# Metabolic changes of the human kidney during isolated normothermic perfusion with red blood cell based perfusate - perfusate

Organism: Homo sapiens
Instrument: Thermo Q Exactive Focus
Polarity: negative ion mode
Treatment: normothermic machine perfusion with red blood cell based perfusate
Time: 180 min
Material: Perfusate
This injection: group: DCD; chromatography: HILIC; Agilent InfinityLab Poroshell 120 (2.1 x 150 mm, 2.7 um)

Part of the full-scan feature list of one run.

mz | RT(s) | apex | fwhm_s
119.000 | 447 | 3.0e4 | 23
417.077 | 448 | 2.9e4 | 49
125.900 | 449 | 3.3e4 | 8
143.991 | 450 | 5.3e4 | 77
332.083 | 451 | 1.1e5 | 76
346.025 | 451 | 9.2e4 | 51
187.051 | 451 | 4.0e4 | 154
237.014 | 454 | 4.0e4 | 56
119.069 | 454 | 3.5e4 | 19
105.019 | 454 | 6.8e4 | 69
127.001 | 456 | 2.5e5 | 78
217.878 | 456 | 4.5e4 | 93
304.977 | 457 | 3.8e4 | 48
403.082 | 457 | 3.4e4 | 42
283.029 | 457 | 2.0e5 | 70
277.060 | 458 | 3.1e4 | 64
140.009 | 458 | 3.1e4 | 47
119.000 | 458 | 3.3e4 | 16
282.033 | 460 | 5.6e4 | 75
107.016 | 462 | 3.1e4 | 27
232.105 | 463 | 4.0e4 | 30
125.900 | 463 | 2.9e4 | 3
153.017 | 463 | 1.0e5 | 66
381.101 | 467 | 6.8e4 | 55
276.986 | 467 | 5.3e4 | 68
296.991 | 467 | 3.1e4 | 58
435.296 | 467 | 2.8e4 | 27
241.081 | 467 | 1.3e5 | 50
307.064 | 467 | 3.4e4 | 26
279.981 | 468 | 1.1e5 | 72
361.123 | 468 | 4.0e4 | 34
114.028 | 468 | 5.6e4 | 46
125.900 | 468 | 3.7e4 | 14
224.073 | 469 | 2.3e5 | 54
132.900 | 469 | 1.7e5 | 1
162.842 | 469 | 1.5e5 | 1
164.839 | 469 | 1.3e5 | 2
92.928 | 469 | 1.2e5 | 1
116.972 | 469 | 8.9e4 | 95
94.925 | 469 | 7.3e4 | 2
